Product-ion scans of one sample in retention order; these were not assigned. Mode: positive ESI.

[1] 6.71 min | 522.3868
{"peak_list": [[435.3062, 100], [436.3126, 26], [419.3111, 24], [483.3580, 12], [173.0780, 12], [463.3136, 9], [321.0056, 8], [240.1863, 8], [437.3158, 7], [172.0627, 7], [345.2520, 7], [397.0307, 7], [420.3108, 7], [495.2563, 7], [428.1446, 7], [505.2225, 6], [379.8864, 6], [507.3676, 6], [420.4173, 6], [437.2106, 6], [520.3376, 6], [187.0634, 5], [217.1907, 5], [265.2553, 5], [373.1591, 5], [397.1299, 5], [318.8591, 5], [522.3792, 5]]}

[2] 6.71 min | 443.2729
{"peak_list": [[221.0389, 100], [189.0185, 79], [161.0233, 30], [127.0379, 23], [107.0458, 20], [138.1419, 20], [190.0204, 20], [271.2071, 20], [189.1269, 19], [109.1003, 19], [119.0786, 19], [205.1863, 19], [250.9359, 19], [381.1792, 18], [159.1116, 18], [373.2490, 18], [111.0400, 17], [153.0525, 16], [187.1425, 16], [222.0461, 16], [109.0307, 16], [298.2260, 16], [329.2123, 16], [139.0463, 16], [149.1383, 15], [189.0886, 15], [226.0490, 15], [319.2003, 15]]}

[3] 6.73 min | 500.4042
{"peak_list": [[236.1478, 100], [482.3815, 29], [279.0833, 14], [179.0395, 14], [237.1729, 14], [485.4150, 13], [485.9019, 13], [168.0631, 13], [204.1156, 12], [135.0412, 12], [341.1259, 11], [339.3006, 11], [173.0801, 11], [292.1189, 11], [239.0585, 11], [323.2198, 11], [199.9882, 10], [371.2258, 10], [375.1490, 10], [480.1544, 10], [91.0523, 10], [431.2754, 10], [255.1207, 10], [417.3293, 9], [158.9594, 9], [317.0737, 9], [208.2105, 9], [262.9135, 8]]}

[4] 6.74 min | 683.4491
{"peak_list": [[373.2383, 100], [392.8419, 71], [681.4328, 67], [262.9199, 64], [290.2477, 62], [575.2283, 62], [147.0046, 60], [599.1911, 59], [235.1299, 57], [557.1483, 56], [568.8974, 56], [358.2065, 55], [373.1972, 54], [387.1752, 54], [538.1514, 54], [367.8607, 51], [436.1953, 51], [450.1296, 51], [653.2704, 51], [411.1925, 49], [542.0736, 49], [259.0713, 48], [375.2466, 48], [518.8445, 48], [255.1621, 47], [349.0970, 46], [374.2417, 46], [391.2892, 46]]}

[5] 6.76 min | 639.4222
{"peak_list": [[317.2058, 100], [177.1385, 91], [207.1557, 90], [259.1715, 86], [329.2051, 85], [145.1026, 84], [247.1519, 81], [317.2378, 81], [197.1283, 78], [534.3418, 78], [483.3011, 76], [290.2079, 73], [582.2203, 73], [159.1120, 72], [373.2252, 72], [570.2529, 72], [203.1194, 71], [225.1109, 71], [579.2707, 71], [335.1273, 68], [368.9086, 68], [149.0925, 67], [172.0709, 67], [267.1783, 67], [108.0305, 66], [276.1925, 66], [357.1538, 66], [251.1856, 65]]}

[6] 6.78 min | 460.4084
{"peak_list": [[325.1881, 100], [219.0252, 98], [120.9867, 97], [289.2482, 89], [295.0763, 86], [57.0386, 84], [112.9971, 83], [144.0997, 81], [324.9118, 81], [405.2425, 81], [416.4121, 78], [236.1517, 75], [225.2631, 73], [354.8929, 71], [292.0721, 70], [400.2421, 70], [188.1214, 67], [237.1521, 67], [440.2001, 67], [121.1027, 64], [349.2281, 64], [179.0453, 62], [214.9268, 62], [346.2147, 62], [458.1381, 60], [458.8072, 54], [347.2375, 52], [168.0636, 51]]}

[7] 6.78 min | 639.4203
{"peak_list": [[189.1227, 100], [121.1071, 96], [151.0725, 91], [158.9663, 91], [222.1554, 87], [137.1008, 85], [373.2174, 85], [144.0891, 80], [223.1562, 80], [255.1755, 79], [356.2064, 79], [621.4002, 77], [215.1370, 76], [281.1960, 76], [483.2964, 76], [547.2726, 76], [131.0883, 75], [173.0931, 75], [183.1160, 75], [119.0809, 73], [516.3964, 73], [313.2165, 72], [362.2416, 72], [365.2527, 72], [173.1376, 71], [195.1309, 69], [240.9121, 69], [328.1737, 69]]}

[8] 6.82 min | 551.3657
{"peak_list": [[551.3581, 100], [226.8911, 17], [365.6931, 17], [149.1314, 16], [342.7279, 15], [315.0932, 14], [270.1304, 14], [173.0760, 14], [271.2044, 14], [391.8694, 13], [421.2755, 13], [548.4001, 13], [395.8903, 13], [193.0808, 13], [330.9305, 12], [379.2745, 12], [197.0752, 12], [220.9380, 11], [236.1474, 11], [384.1465, 11], [262.9498, 11], [465.2412, 11], [293.1139, 11], [432.1659, 11], [447.1760, 11], [262.9175, 11], [341.2042, 10], [270.3088, 10]]}

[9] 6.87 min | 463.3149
{"peak_list": [[209.0451, 100], [461.4141, 100], [269.1830, 91], [207.0958, 90], [115.0844, 74], [137.1327, 72], [311.3355, 71], [341.2047, 64], [404.3503, 64], [187.1430, 63], [199.0910, 56], [98.9818, 54], [455.2129, 54], [187.0995, 53], [349.1767, 51], [435.1754, 51], [158.9616, 48], [262.9179, 47], [301.1555, 46], [377.1888, 46], [400.1671, 46], [393.2580, 45], [362.9283, 41], [205.0160, 40], [315.2209, 38], [322.1453, 33], [353.1823, 33], [321.9702, 32]]}

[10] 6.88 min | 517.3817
{"peak_list": [[515.3766, 100], [279.1312, 94], [354.2300, 90], [157.0727, 86], [262.9251, 83], [243.9428, 79], [135.0002, 78], [179.1442, 78], [338.9512, 78], [375.2587, 75], [237.1495, 74], [236.1581, 72], [239.8665, 69], [166.0421, 68], [384.1783, 68], [195.9373, 67], [392.8871, 67], [307.0660, 65], [269.0328, 64], [514.3958, 64], [478.2267, 63], [324.8909, 61], [319.1837, 60], [191.0373, 58], [420.1699, 58], [158.9666, 57], [337.1838, 57], [433.2926, 57]]}

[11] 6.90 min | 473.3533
{"peak_list": [[199.1173, 100], [427.1866, 88], [295.1619, 86], [405.1546, 86], [463.7615, 81], [285.1849, 71], [457.3166, 71], [158.9714, 67], [173.0801, 67], [409.2027, 64], [223.1831, 62], [387.2148, 62], [395.1976, 62], [169.0585, 59], [185.9793, 59], [387.0894, 59], [387.3244, 59], [434.2412, 59], [292.9027, 58], [425.2103, 55], [471.2921, 55], [150.0101, 54], [175.9670, 52], [385.1810, 52], [236.1510, 51], [393.0562, 51], [412.2438, 51], [219.1372, 45]]}

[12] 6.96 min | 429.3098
{"peak_list": [[429.3087, 100], [135.1139, 60], [283.1993, 45], [301.2119, 35], [311.2908, 35], [201.1643, 32], [226.9562, 28], [137.0955, 27], [135.0823, 26], [302.2146, 25], [133.0991, 23], [105.0740, 23], [173.1315, 21], [137.0544, 20], [232.1284, 20], [285.2222, 20], [138.0605, 20], [188.1162, 20], [210.0014, 19], [266.1937, 19], [299.2348, 19], [109.0980, 19], [197.1363, 19], [217.1943, 18], [121.0635, 18], [125.0595, 17], [149.1360, 17], [171.1195, 17]]}

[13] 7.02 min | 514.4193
{"peak_list": [[236.1457, 100], [496.3970, 63], [497.4044, 52], [381.3005, 41], [339.2917, 40], [232.9507, 37], [207.1013, 27], [423.8531, 27], [441.2533, 27], [144.1022, 25], [275.0758, 25], [107.9664, 24], [363.8156, 24], [353.3053, 24], [469.1086, 23], [497.2126, 23], [319.1655, 23], [400.1866, 23], [327.9216, 22], [354.3123, 22], [512.2759, 22], [332.8449, 21], [346.8855, 21], [385.1772, 21], [452.4184, 20], [498.4026, 20], [126.8350, 20], [226.9516, 19]]}

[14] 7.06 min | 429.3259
{"peak_list": [[429.3201, 100], [135.1184, 11], [149.1294, 11], [412.4350, 11], [188.1575, 10], [197.1322, 10], [121.0637, 10], [150.1397, 10], [226.9547, 10], [121.1009, 9], [283.2374, 9], [161.1448, 8], [411.4494, 8], [139.0705, 8], [211.0703, 8], [153.0557, 8], [173.0780, 8], [256.1724, 8], [295.0876, 8], [157.1004, 8], [297.9354, 8], [303.1556, 8], [147.1141, 7], [216.1372, 7], [305.1027, 7], [109.1029, 7], [299.2009, 6], [133.0994, 6]]}

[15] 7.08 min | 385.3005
{"peak_list": [[283.1185, 100], [355.2214, 94], [173.0776, 81], [324.1090, 81], [249.1176, 79], [265.1069, 76], [250.8829, 73], [382.1522, 69], [264.9222, 58], [254.1879, 57], [317.2024, 55], [324.3419, 54], [383.2657, 52], [246.8798, 48], [245.0944, 43], [158.9639, 42], [244.9760, 34], [249.0893, 25], [246.0300, 24]]}

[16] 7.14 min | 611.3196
{"peak_list": [[297.2392, 100], [147.0489, 49], [260.9630, 46], [437.2875, 43], [382.3086, 43], [116.1159, 40], [343.2300, 40], [304.1265, 40], [464.3071, 40], [159.1174, 38], [288.9116, 38], [313.1927, 38], [548.8583, 38], [609.3818, 38], [375.1550, 38], [367.1417, 36], [578.3863, 36], [341.2198, 35], [107.9687, 35], [172.0740, 35], [475.1812, 35], [609.4589, 35], [272.1629, 32], [329.2138, 32], [374.9816, 32], [477.7747, 32], [497.0673, 32], [393.2308, 31]]}

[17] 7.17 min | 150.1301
{"peak_list": [[135.1037, 100], [134.0953, 70], [120.0798, 26], [150.1265, 22], [136.1060, 20], [106.0657, 7], [107.0733, 6], [108.0796, 6], [122.0939, 5], [92.0505, 4], [121.0845, 4], [119.0715, 4], [94.0636, 4]]}

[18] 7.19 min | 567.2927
{"peak_list": [[197.0863, 100], [562.3621, 95], [322.1838, 88], [529.3065, 85], [565.2731, 85], [500.3189, 84], [123.0774, 82], [500.7953, 80], [343.9003, 79], [361.1628, 79], [405.0741, 74], [226.9509, 72], [481.3032, 72], [542.3252, 72], [103.0197, 70], [565.3204, 70], [396.3297, 69], [263.1594, 67], [433.8676, 67], [546.3044, 66], [565.3646, 66], [293.1375, 64], [294.9326, 64], [308.6682, 61], [547.3050, 54], [255.9326, 51], [487.3519, 49], [355.2378, 48]]}

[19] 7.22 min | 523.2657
{"peak_list": [[309.1989, 100], [437.3138, 91], [521.3386, 77], [193.0856, 56], [238.1637, 53], [380.1417, 53], [236.9184, 52], [249.1713, 52], [349.1711, 50], [435.3059, 50], [465.3639, 50], [521.3950, 50], [459.2320, 46], [479.3564, 46], [393.1690, 41], [481.3781, 40], [173.0768, 39], [483.3167, 39], [169.0992, 38], [481.4764, 37], [411.2084, 36], [385.1716, 35], [514.2486, 35], [295.0137, 34], [517.2859, 34], [519.9191, 34], [465.3293, 33], [477.2932, 33]]}

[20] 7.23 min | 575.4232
{"peak_list": [[205.1688, 100], [465.3425, 99], [200.9517, 92], [157.1442, 89], [301.2196, 86], [534.7123, 82], [111.1132, 79], [304.9303, 78], [453.1449, 78], [133.0985, 77], [533.0660, 73], [261.1414, 71], [552.3386, 71], [371.1543, 70], [538.8576, 68], [329.2122, 67], [505.2485, 67], [437.0933, 64], [550.4832, 63], [139.0789, 60], [158.9644, 60], [467.3412, 60], [317.2046, 59], [356.9906, 59], [129.0519, 58], [239.2307, 58], [353.2701, 58], [452.8272, 55]]}

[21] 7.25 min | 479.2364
{"peak_list": [[441.2871, 100], [439.2842, 99], [440.2936, 78], [120.9665, 63], [122.0194, 54], [189.0416, 54], [465.2434, 53], [187.1528, 50], [221.1116, 50], [256.9005, 50], [174.1414, 49], [435.3472, 49], [173.0715, 48], [195.0039, 48], [185.1299, 47], [250.8722, 47], [311.2318, 47], [389.7155, 47], [226.9590, 46], [477.2896, 45], [122.0788, 44], [333.1520, 44], [129.0495, 41], [158.9606, 41], [477.3140, 41], [344.2644, 39], [357.8746, 39], [442.3095, 38]]}

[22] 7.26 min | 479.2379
{"peak_list": [[173.0689, 100], [282.9062, 66], [460.3370, 64], [140.1229, 63], [437.2622, 60], [344.2275, 59], [461.8413, 59], [311.1300, 57], [380.0251, 55], [228.9362, 54], [121.1000, 53], [290.1795, 53], [477.2625, 50], [163.1431, 50], [345.1772, 49], [129.9827, 48], [367.2612, 48], [306.2417, 45], [194.9317, 44], [441.2928, 44], [473.3055, 44], [477.3246, 43], [248.2031, 41], [324.1540, 41], [248.9425, 38], [297.1951, 38], [440.3027, 36], [256.9005, 35]]}

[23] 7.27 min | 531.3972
{"peak_list": [[233.0985, 100], [307.2177, 98], [221.1086, 97], [107.9679, 95], [402.0860, 87], [529.3457, 87], [195.0706, 86], [291.1533, 86], [330.2198, 86], [427.2998, 84], [431.2418, 82], [263.9177, 79], [300.1254, 77], [228.9482, 76], [487.3984, 73], [301.1123, 71], [308.2162, 68], [418.1505, 68], [422.1932, 68], [140.1346, 65], [343.2534, 63], [135.1174, 61], [459.2360, 60], [277.0950, 58], [411.1759, 56], [417.2068, 56], [304.2320, 53], [527.2598, 52]]}

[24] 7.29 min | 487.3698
{"peak_list": [[235.1330, 100], [418.2529, 55], [445.2744, 55], [439.1349, 49], [271.2068, 48], [448.2738, 48], [447.2823, 46], [311.1902, 46], [465.2914, 46], [414.1885, 45], [444.3048, 45], [279.1998, 44], [449.3025, 42], [217.0879, 41], [170.9965, 40], [291.1911, 40], [313.0818, 39], [302.1982, 38], [402.8852, 38], [140.9559, 37], [258.1880, 37], [367.1931, 37], [213.9849, 36], [311.2534, 36], [431.2921, 36], [345.1629, 35], [336.8535, 34], [277.8712, 32]]}

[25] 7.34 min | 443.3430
{"peak_list": [[300.1915, 100], [183.0618, 93], [364.9010, 88], [296.8972, 84], [320.2322, 82], [190.1381, 81], [181.0799, 79], [319.2322, 79], [349.1493, 72], [425.1968, 72], [106.9469, 71], [259.1996, 65], [220.9375, 62], [331.1143, 62], [337.1898, 62], [109.1044, 57], [309.1783, 57], [324.8967, 53], [301.2269, 51], [398.2648, 50], [441.1643, 50], [329.1002, 47], [138.0646, 40], [423.1678, 40], [333.2362, 37], [440.0656, 37], [441.1183, 37], [246.1385, 29]]}

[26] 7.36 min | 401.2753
{"peak_list": [[399.3090, 100], [185.0788, 13], [287.1298, 12], [303.2371, 12], [312.2058, 12], [315.1561, 11], [315.1843, 11], [313.2968, 11], [385.2660, 10], [134.9997, 10], [189.0201, 9], [227.8449, 9], [305.2575, 9], [298.3531, 6], [171.0102, 5], [289.1335, 5], [399.7000, 5], [209.1277, 4]]}

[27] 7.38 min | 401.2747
{"peak_list": [[399.3081, 100], [188.9438, 19], [254.1844, 18], [267.1942, 18], [114.1062, 17], [299.1928, 17], [399.1277, 16], [129.0211, 15], [297.0726, 15], [157.0125, 15], [322.2481, 14], [181.0802, 14], [300.8475, 14], [113.0922, 14], [321.0702, 14], [389.0297, 12], [197.9393, 12], [339.1996, 12], [285.1376, 11], [303.1128, 11], [295.1958, 11], [132.9818, 11], [229.1117, 10], [198.9711, 10], [301.1099, 9], [139.0018, 9], [311.2961, 9], [399.2351, 8]]}

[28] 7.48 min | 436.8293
{"peak_list": [[185.9649, 100], [250.8537, 41], [357.8982, 39], [222.8557, 36], [263.9657, 33], [198.0663, 31], [220.8557, 28], [187.9651, 27], [261.9590, 24], [169.9391, 22], [248.8557, 21], [359.8975, 19], [355.9015, 19], [168.9650, 18], [342.8703, 18], [188.9702, 17], [435.2945, 16], [224.8599, 15], [172.9437, 14], [116.9310, 14], [283.9926, 14], [138.9760, 13], [262.9647, 13], [280.0055, 12], [252.8508, 12], [275.9639, 12], [341.1595, 12], [183.0444, 12]]}

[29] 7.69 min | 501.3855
{"peak_list": [[432.4245, 100], [158.9621, 97], [288.9258, 88], [330.9031, 86], [443.1847, 85], [235.1248, 83], [167.0803, 80], [273.1955, 80], [284.2393, 75], [319.2594, 75], [487.1349, 75], [280.8805, 73], [452.2215, 69], [499.3362, 69], [226.9477, 68], [237.1472, 66], [343.1931, 66], [350.8870, 61], [429.8623, 59], [457.2676, 59], [301.8961, 53], [435.3845, 51], [290.0805, 49], [303.0175, 49], [322.8647, 49], [459.3426, 47], [347.2096, 44], [375.2522, 44]]}

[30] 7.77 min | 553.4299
{"peak_list": [[299.1958, 100], [349.2147, 27], [399.2003, 17], [202.9949, 16], [300.2004, 16], [255.1187, 15], [318.0859, 15], [347.9059, 14], [429.1556, 14], [210.9312, 13], [201.1588, 13], [301.2004, 13], [301.2281, 12], [517.8591, 12], [500.8187, 11], [354.3988, 10], [551.2802, 10], [173.0803, 10], [255.0488, 10], [269.1438, 10], [262.9171, 9], [350.8932, 9], [273.2011, 9], [451.1667, 9], [297.1831, 9], [374.2492, 9], [350.2147, 8], [389.1444, 8]]}

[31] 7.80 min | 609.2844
{"peak_list": [[591.2536, 100], [592.2597, 69], [577.2311, 60], [559.2375, 53], [200.9522, 51], [272.9109, 34], [550.2656, 33], [303.0779, 30], [353.2634, 29], [403.1454, 28], [517.2322, 28], [239.1481, 27], [590.2520, 27], [429.1584, 26], [299.2029, 25], [531.2362, 23], [543.2149, 23], [304.9101, 22], [472.1385, 22], [578.2354, 22], [288.9205, 22], [578.2928, 22], [561.2294, 22], [593.2901, 22], [563.2652, 21], [471.3345, 21], [485.2272, 21], [589.3288, 21]]}

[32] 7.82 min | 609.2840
{"peak_list": [[591.2586, 100], [200.9512, 82], [577.2443, 46], [564.2532, 44], [515.2402, 40], [607.3648, 35], [531.2582, 34], [531.2247, 34], [559.2340, 32], [199.9405, 31], [503.2398, 27], [592.2717, 25], [333.2800, 24], [325.2737, 24], [550.2501, 23], [560.2195, 23], [270.9711, 23], [540.9164, 23], [279.1256, 22], [561.2423, 21], [582.8818, 21], [388.8761, 21], [289.1369, 19], [581.2301, 19], [578.2208, 18], [399.8632, 17], [505.2412, 17], [246.2229, 17]]}

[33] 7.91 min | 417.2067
{"peak_list": [[349.2082, 100], [350.2238, 29], [156.0314, 26], [240.1772, 23], [126.0672, 22], [121.0982, 18], [301.1685, 14], [415.3443, 14], [150.1220, 13], [296.1093, 13], [415.4132, 13], [287.1675, 12], [109.1024, 7]]}

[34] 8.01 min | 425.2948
{"peak_list": [[133.0387, 100], [190.0225, 70], [244.2713, 70], [385.8357, 70], [127.1125, 68], [295.1492, 66], [123.1152, 65], [199.1389, 61], [280.9179, 60], [220.9432, 59], [290.8817, 56], [301.1337, 56], [423.3350, 56], [311.2459, 55], [147.1179, 54], [313.2223, 53], [217.2606, 51], [301.1711, 47], [122.0678, 46], [207.1318, 45], [179.1432, 44], [357.1296, 44], [90.9706, 43], [219.0626, 39], [273.0154, 26]]}

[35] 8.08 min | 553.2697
{"peak_list": [[477.3062, 100], [120.0882, 91], [510.2982, 91], [330.9038, 88], [551.3942, 86], [263.9307, 78], [495.3484, 78], [194.9290, 75], [321.2271, 74], [485.3582, 72], [365.1933, 71], [226.9499, 69], [338.9164, 69], [315.2227, 66], [331.2515, 66], [451.9594, 66], [313.2189, 65], [362.9263, 65], [486.3745, 65], [341.2580, 63], [329.2009, 60], [551.2726, 58], [200.9517, 57], [335.7874, 57], [128.0613, 55], [365.0868, 55], [545.8004, 55], [300.9122, 52]]}

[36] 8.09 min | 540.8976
{"peak_list": [[200.9490, 100], [336.9225, 23], [117.0887, 18], [301.2092, 16], [311.2531, 16], [446.1143, 16], [415.2703, 15], [226.9592, 15], [279.1496, 14], [337.8767, 14], [337.9170, 14], [467.2807, 14], [349.2009, 14], [387.2759, 14], [309.1289, 13], [375.1989, 13], [404.9207, 13], [497.2672, 13], [538.3726, 13], [404.1401, 12], [532.2163, 12], [388.9854, 10], [313.8814, 5]]}

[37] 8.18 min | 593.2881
{"peak_list": [[591.2591, 100], [533.2576, 59], [534.2545, 18], [352.2242, 15], [590.2432, 13], [575.9977, 12], [590.8757, 12], [473.2342, 11], [309.9208, 11], [375.2227, 10], [591.3160, 10], [329.2304, 10], [562.3000, 10], [565.2421, 10], [340.3585, 9], [448.2068, 9], [393.0711, 9], [313.1702, 9], [226.9506, 9], [455.1731, 9], [533.3428, 9], [374.1671, 9], [561.2601, 9], [564.2934, 8], [565.2755, 8], [521.2779, 8], [369.2137, 8], [460.2314, 8]]}

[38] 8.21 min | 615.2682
{"peak_list": [[539.2424, 100], [540.2482, 81], [264.9675, 17], [539.0538, 16], [541.2515, 16], [474.8503, 15], [158.9625, 13], [398.8857, 13], [537.2532, 12], [594.2877, 12], [351.2247, 12], [473.3033, 12], [571.2039, 12], [264.1227, 12], [465.8425, 11], [315.1251, 11], [584.2534, 11], [464.8979, 10], [533.3394, 10], [535.4971, 10], [537.6085, 10], [613.3083, 10], [212.1496, 9], [593.2692, 9], [330.8871, 9], [340.9066, 9], [567.3339, 9], [199.0639, 9]]}

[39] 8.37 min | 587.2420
{"peak_list": [[543.2358, 100], [110.1004, 63], [513.2300, 61], [544.2341, 59], [357.2019, 57], [481.2109, 55], [569.2113, 51], [439.2020, 50], [226.9482, 48], [263.1236, 48], [459.3522, 47], [530.2128, 47], [431.1478, 46], [437.1815, 42], [450.8651, 42], [300.8955, 41], [411.1647, 41], [570.5273, 41], [158.9660, 40], [405.1737, 40], [489.8632, 40], [528.1937, 39], [428.2105, 38], [469.3704, 38], [390.4122, 37], [273.8980, 36], [275.0652, 36], [483.2256, 36]]}

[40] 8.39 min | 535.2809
{"peak_list": [[507.2650, 100], [533.2578, 96], [461.2119, 70], [475.3488, 70], [286.8676, 69], [123.0399, 62], [343.1220, 60], [181.0829, 58], [447.2093, 56], [262.9187, 54], [533.4400, 53], [173.0826, 52], [485.8066, 52], [494.3582, 52], [508.2682, 52], [221.1095, 51], [433.9257, 50], [445.3804, 50], [158.9688, 49], [197.9730, 49], [129.9832, 48], [401.9319, 47], [161.0457, 46], [232.9323, 45], [226.9509, 44], [374.2715, 44], [355.1666, 43], [380.8689, 42]]}

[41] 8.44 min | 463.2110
{"peak_list": [[327.2235, 100], [322.2090, 19], [343.1443, 13], [270.9749, 12], [358.2076, 11], [321.2052, 11], [328.2266, 11], [367.9458, 10], [460.2920, 10], [264.1484, 10], [357.2214, 10], [207.1785, 9], [329.2313, 9], [165.1608, 9], [339.2173, 9], [461.3729, 9], [177.1225, 8], [154.1306, 8], [333.2552, 7], [343.2143, 7], [385.3388, 7], [461.3087, 7], [432.1823, 6], [317.1667, 6], [313.1989, 5], [333.0227, 5], [445.3218, 5], [332.1734, 4]]}

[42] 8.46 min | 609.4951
{"peak_list": [[327.2273, 100], [328.2311, 24], [121.0504, 19], [159.9619, 16], [327.2953, 16], [175.1498, 15], [329.2533, 15], [512.1911, 14], [227.9570, 14], [366.1964, 14], [205.1558, 13], [267.1006, 13], [200.9509, 12], [310.9389, 12], [457.1832, 12], [378.9187, 12], [217.0831, 11], [310.1603, 11], [521.4389, 11], [202.9468, 11], [552.2669, 11], [140.9543, 10], [217.1182, 10], [413.3363, 10], [329.2253, 10], [336.9241, 10], [471.1417, 10], [319.2016, 9]]}

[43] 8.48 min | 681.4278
{"peak_list": [[679.4508, 100], [463.2088, 91], [527.3106, 85], [528.3123, 71], [663.4043, 69], [321.1312, 59], [396.4529, 58], [589.3618, 57], [396.9008, 56], [226.9496, 51], [313.2096, 51], [339.1987, 51], [650.4271, 49], [135.0023, 48], [276.1595, 47], [603.3818, 47], [472.8878, 46], [169.1025, 45], [204.0964, 44], [221.0091, 43], [362.1358, 43], [517.4148, 42], [590.3304, 42], [591.3657, 42], [310.9243, 41], [337.1651, 41], [529.3232, 41], [200.9554, 40]]}

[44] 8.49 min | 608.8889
{"peak_list": [[200.9505, 100], [268.9384, 18], [606.4369, 16], [173.0173, 16], [306.2362, 16], [216.9273, 16], [336.9302, 16], [425.6577, 13], [294.9397, 13], [423.3164, 13], [249.1130, 12], [421.2429, 12], [318.2808, 12], [272.9475, 12], [485.1799, 12], [237.1921, 11], [581.1163, 11], [607.3859, 11], [245.8801, 11], [327.2303, 11], [407.2685, 10], [249.1772, 10], [249.1521, 10], [340.9911, 10], [405.1786, 9], [499.3716, 8], [199.2016, 7], [226.9451, 7]]}

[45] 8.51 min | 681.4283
{"peak_list": [[527.3117, 100], [423.2704, 62], [449.2914, 62], [575.3386, 59], [158.9658, 57], [583.9056, 56], [528.8433, 54], [603.4962, 54], [564.4540, 53], [198.1267, 52], [238.1610, 52], [561.3093, 48], [603.3785, 48], [629.5120, 46], [261.1418, 45], [666.4916, 45], [200.9436, 44], [226.9505, 43], [336.9231, 42], [337.9285, 42], [391.2227, 42], [621.3809, 42], [344.0695, 41], [322.2977, 40], [622.4066, 40], [432.8561, 39], [322.9054, 38], [415.0479, 38]]}

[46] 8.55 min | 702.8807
{"peak_list": [[226.9518, 100], [362.9293, 24], [385.2407, 22], [430.9285, 20], [699.9642, 19], [158.9653, 17], [632.2848, 17], [482.8870, 16], [294.9329, 16], [315.2320, 16], [311.9333, 15], [389.2825, 15], [572.8477, 14], [261.1561, 13], [367.1992, 13], [373.9189, 13], [160.9604, 12], [633.4012, 12], [363.9343, 12], [676.8264, 11], [532.8723, 10], [430.9641, 10], [215.9471, 10], [547.8893, 10], [574.2204, 10], [659.4798, 9], [625.3030, 8], [424.8956, 8]]}

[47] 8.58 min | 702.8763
{"peak_list": [[226.9514, 100], [362.9292, 27], [430.9209, 24], [331.1119, 18], [336.9333, 17], [430.2074, 17], [158.9630, 14], [345.0940, 14], [294.9435, 14], [236.9104, 13], [659.2996, 13], [700.4461, 13], [228.9615, 13], [684.8273, 13], [492.3610, 12], [659.2536, 12], [200.9443, 11], [297.0423, 11], [597.2125, 11], [556.8501, 10], [658.4209, 10], [226.8134, 10], [369.9111, 10], [561.8866, 10], [684.4263, 10], [294.8580, 10], [433.3173, 9], [699.4773, 9]]}

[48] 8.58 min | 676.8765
{"peak_list": [[200.9516, 100], [608.2537, 32], [336.9307, 30], [404.8947, 30], [499.3276, 25], [338.9328, 21], [607.2098, 21], [264.9354, 20], [387.0076, 19], [371.1869, 17], [268.9348, 17], [311.1563, 16], [582.8885, 16], [265.9665, 15], [268.9870, 15], [473.2648, 15], [572.8799, 15], [195.1023, 14], [316.1967, 14], [357.2079, 14], [226.9474, 14], [629.1946, 14], [385.2276, 13], [674.2593, 13], [355.1710, 13], [482.8641, 13], [501.1482, 13], [609.2366, 13]]}

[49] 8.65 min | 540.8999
{"peak_list": [[200.9490, 100], [231.0579, 14], [158.9606, 14], [311.9026, 14], [539.3080, 12], [213.1497, 11], [265.9616, 11], [198.9478, 11], [148.0462, 10], [384.8588, 10], [415.2090, 10], [385.2454, 9], [356.8248, 9], [202.9426, 6], [203.8935, 5]]}

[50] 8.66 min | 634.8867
{"peak_list": [[226.9509, 100], [158.9613, 24], [294.9380, 21], [134.9993, 18], [197.0798, 17], [295.0886, 16], [362.9866, 15], [189.0497, 14], [361.8878, 14], [325.2261, 12], [535.2504, 12], [343.2274, 11], [279.1227, 10], [330.9107, 10], [362.9257, 10], [398.8916, 10], [496.1987, 10], [426.8842, 10], [262.9227, 9], [573.4149, 9], [602.8151, 9], [631.4642, 9], [158.8226, 9], [394.8990, 9], [632.4098, 9], [353.0828, 8], [227.9584, 7], [570.8538, 7]]}

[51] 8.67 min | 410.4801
{"peak_list": [[189.1569, 100], [186.2204, 97], [242.3036, 97], [273.0783, 95], [347.7523, 94], [345.2258, 92], [215.2532, 88], [371.1049, 82], [408.4248, 72], [242.2807, 69], [244.7447, 63], [269.1786, 62], [133.9818, 60], [329.2121, 55], [189.0118, 52], [299.1303, 48], [317.1978, 31]]}

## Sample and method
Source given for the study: Scleractinia
Mass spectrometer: maXis
Preparation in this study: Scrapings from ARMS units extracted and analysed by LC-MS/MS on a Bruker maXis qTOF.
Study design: Scrapings from autonomous reef monitoring structures (ARMS) deployed around Papua New Guinea along a known pH gradient were profiled by LC-MS. The study aims to relate the metabolomes of the reef communities to the pH gradient.
Sample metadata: method: maXis qTOF LC-MS; material: ARMS unit scrapings; setting: coral reef with pH gradient, Papua New Guinea
Data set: Papua New Guinea pH gradient ARMS
